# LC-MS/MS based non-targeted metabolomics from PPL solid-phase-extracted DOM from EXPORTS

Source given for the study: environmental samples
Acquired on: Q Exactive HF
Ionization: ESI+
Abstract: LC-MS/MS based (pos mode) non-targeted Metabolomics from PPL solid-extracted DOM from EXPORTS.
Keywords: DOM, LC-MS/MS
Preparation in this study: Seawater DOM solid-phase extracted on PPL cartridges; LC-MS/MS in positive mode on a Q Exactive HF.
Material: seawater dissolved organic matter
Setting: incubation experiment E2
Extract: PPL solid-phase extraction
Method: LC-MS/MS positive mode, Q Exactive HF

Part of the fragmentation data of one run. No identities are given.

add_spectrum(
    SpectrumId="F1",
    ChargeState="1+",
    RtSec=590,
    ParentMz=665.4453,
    peaks=[(665.4465,1000),(74.0971,701),(217.0752,342),(303.3345,116),(283.6936,71),(119.1092,52),(118.0181,46)]
)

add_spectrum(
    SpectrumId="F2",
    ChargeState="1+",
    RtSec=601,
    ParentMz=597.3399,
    peaks=[(597.3472,1000),(537.3403,290),(539.3484,141),(217.1522,131),(303.3208,39),(268.0838,22),(327.9752,19),(286.6957,19),(81.9011,19)]
)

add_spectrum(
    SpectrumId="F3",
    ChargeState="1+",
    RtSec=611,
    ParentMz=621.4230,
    peaks=[(74.0971,1000),(183.1626,444),(185.1597,110),(147.1857,101),(433.3094,38),(303.3309,31),(57.0706,31),(158.1895,29),(111.9821,28),(223.8843,28),(300.7011,26),(77.9727,26)]
)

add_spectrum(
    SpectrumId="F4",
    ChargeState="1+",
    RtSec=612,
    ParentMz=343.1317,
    peaks=[(343.1316,1000),(147.1161,153),(303.3345,93),(287.9237,71),(217.1586,71),(171.1157,68),(133.1018,60),(155.9857,55),(181.1298,54),(104.0787,52)]
)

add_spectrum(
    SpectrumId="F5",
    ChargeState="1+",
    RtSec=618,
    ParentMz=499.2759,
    peaks=[(74.0971,1000),(57.0707,117),(80.9481,44),(165.1326,43),(75.0953,35)]
)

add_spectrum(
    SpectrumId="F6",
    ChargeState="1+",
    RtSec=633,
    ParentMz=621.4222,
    peaks=[(74.0971,1000),(183.1624,505),(185.1598,121),(147.1856,94)]
)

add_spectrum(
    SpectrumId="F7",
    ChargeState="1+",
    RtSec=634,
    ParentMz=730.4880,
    peaks=[(74.0971,1000),(183.1625,759),(185.1593,154),(147.1857,144),(292.2283,34),(294.2235,22)]
)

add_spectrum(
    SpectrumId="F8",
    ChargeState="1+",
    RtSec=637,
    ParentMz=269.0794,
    peaks=[(142.9388,1000),(269.0795,431),(95.0861,38),(69.0704,33),(97.1015,32),(81.0706,28),(57.0707,26),(67.0549,25),(83.0861,24),(80.9485,23)]
)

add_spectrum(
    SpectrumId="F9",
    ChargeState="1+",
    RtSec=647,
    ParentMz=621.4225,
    peaks=[(74.0971,1000),(183.1625,588),(185.1599,106),(147.1858,93)]
)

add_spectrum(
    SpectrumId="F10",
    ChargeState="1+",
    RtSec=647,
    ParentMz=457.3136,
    peaks=[(457.3075,1000),(74.0972,201),(219.8258,100),(171.0150,46),(197.0669,39),(336.9522,34),(410.2235,30),(68.9990,27)]
)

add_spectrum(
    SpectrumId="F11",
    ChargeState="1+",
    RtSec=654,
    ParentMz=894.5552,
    peaks=[(183.1623,1000),(74.0970,938),(185.1595,347),(403.2912,225),(147.1857,156),(401.2931,121),(292.2280,78),(294.2259,52),(405.2881,36),(183.1902,24)]
)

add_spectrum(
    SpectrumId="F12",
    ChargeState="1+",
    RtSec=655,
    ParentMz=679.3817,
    peaks=[(74.0971,1000),(132.0553,553),(183.1629,125),(241.1208,91),(134.0522,88),(205.1446,78),(96.0786,45),(350.1860,33),(185.1594,32),(352.1840,31),(147.1860,28),(243.1177,23)]
)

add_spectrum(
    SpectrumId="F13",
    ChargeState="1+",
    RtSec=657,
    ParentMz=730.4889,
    peaks=[(183.1624,1000),(74.0971,992),(185.1594,188),(147.1857,155),(292.2284,57),(294.2266,28),(403.2923,24),(401.2926,23),(217.1507,21)]
)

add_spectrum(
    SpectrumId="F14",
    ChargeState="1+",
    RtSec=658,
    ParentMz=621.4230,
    peaks=[(74.0971,1000),(183.1625,520),(185.1595,132),(147.1858,99)]
)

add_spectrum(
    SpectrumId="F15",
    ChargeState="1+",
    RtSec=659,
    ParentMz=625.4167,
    peaks=[(74.0971,1000),(185.1593,378),(183.1626,276),(147.1857,103),(219.0183,59),(184.1667,30),(75.1004,28)]
)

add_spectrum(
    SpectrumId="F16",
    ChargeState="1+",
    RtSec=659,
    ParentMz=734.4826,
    peaks=[(74.0971,1000),(183.1625,473),(185.1594,409),(147.1858,104),(294.2253,27),(184.1659,26),(75.1005,24),(142.1599,23),(403.2921,21)]
)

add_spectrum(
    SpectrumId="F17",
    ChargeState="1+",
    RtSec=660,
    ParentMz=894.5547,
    peaks=[(183.1625,1000),(74.0971,940),(185.1595,316),(403.2910,253),(401.2944,167),(147.1857,160),(216.9851,88),(292.2292,80),(294.2244,67),(405.2884,54),(216.9590,38),(303.3237,32),(184.1668,22),(183.1354,22)]
)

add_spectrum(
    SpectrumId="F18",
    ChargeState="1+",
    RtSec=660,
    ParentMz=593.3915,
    peaks=[(74.0971,1000),(183.1623,459),(310.3101,156),(303.3213,108),(185.1602,88),(147.1860,84),(185.9857,44),(259.8765,35),(375.9537,34)]
)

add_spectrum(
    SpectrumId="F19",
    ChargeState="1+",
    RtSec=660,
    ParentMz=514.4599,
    peaks=[(74.0971,1000),(58.0658,201),(185.1592,116),(183.1627,96),(147.1858,53),(118.0868,38),(57.0706,34)]
)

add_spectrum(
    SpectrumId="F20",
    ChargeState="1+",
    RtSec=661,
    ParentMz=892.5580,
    peaks=[(183.1624,1000),(74.0971,698),(401.2947,223),(403.2915,158),(147.1855,152),(185.1593,121),(292.2292,85),(303.3344,38)]
)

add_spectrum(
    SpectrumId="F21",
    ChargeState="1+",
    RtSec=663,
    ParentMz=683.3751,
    peaks=[(74.0971,1000),(134.0523,656),(132.0553,632),(185.1600,148),(205.1445,112),(183.1618,99),(96.0787,90),(207.1418,85),(243.1195,71),(75.1003,70),(354.1812,57),(289.1600,55),(55.0117,49)]
)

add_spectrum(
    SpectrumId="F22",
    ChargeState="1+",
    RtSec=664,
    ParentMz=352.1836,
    peaks=[(74.0971,1000),(132.0555,474),(134.0522,228),(96.0787,178),(173.1956,42)]
)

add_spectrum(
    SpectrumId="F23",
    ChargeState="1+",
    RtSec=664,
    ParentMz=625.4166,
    peaks=[(74.0971,1000),(185.1594,338),(183.1624,235),(147.1856,86),(217.1667,77),(171.0137,31),(75.1002,29),(303.3257,26)]
)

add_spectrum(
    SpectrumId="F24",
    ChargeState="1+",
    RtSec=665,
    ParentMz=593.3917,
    peaks=[(74.0971,1000),(183.1624,387),(310.3116,161),(185.1593,117),(303.3206,65),(147.1856,63),(327.3343,37),(65.9730,28)]
)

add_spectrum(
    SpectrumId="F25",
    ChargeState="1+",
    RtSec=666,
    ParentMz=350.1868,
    peaks=[(74.0970,1000),(132.0552,721),(96.0787,171),(219.8161,116),(219.8368,51),(240.9423,48),(90.0437,41)]
)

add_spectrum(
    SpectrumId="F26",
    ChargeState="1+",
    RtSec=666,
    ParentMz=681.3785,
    peaks=[(74.0971,1000),(132.0553,388),(134.0523,206),(183.1626,88),(241.1217,64),(243.1177,63),(75.1003,59),(205.1440,58),(185.1589,49),(57.0705,43),(96.0788,43),(207.1407,36),(147.1857,29),(352.1845,22)]
)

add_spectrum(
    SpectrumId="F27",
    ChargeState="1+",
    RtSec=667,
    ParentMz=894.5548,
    peaks=[(183.1625,1000),(74.0971,930),(185.1595,323),(403.2918,268),(147.1857,196),(401.2939,170),(292.2288,62),(405.2878,46),(303.3201,32),(294.2258,32),(184.1660,27),(516.2683,26),(120.1041,22),(483.4102,20),(405.3455,20)]
)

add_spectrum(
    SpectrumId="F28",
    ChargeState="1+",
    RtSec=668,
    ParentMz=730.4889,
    peaks=[(74.0971,1000),(183.1625,906),(185.1595,176),(147.1858,142),(292.2290,45),(403.2921,25),(401.2944,21)]
)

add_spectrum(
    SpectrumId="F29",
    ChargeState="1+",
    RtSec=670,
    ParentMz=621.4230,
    peaks=[(74.0971,1000),(183.1625,521),(185.1595,130),(147.1858,108),(216.8560,31)]
)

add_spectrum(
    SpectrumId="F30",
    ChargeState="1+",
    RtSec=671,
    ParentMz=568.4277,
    peaks=[(74.0971,1000),(182.1541,363),(199.1805,183),(132.0553,138),(57.0707,59),(463.4235,33),(446.3998,30)]
)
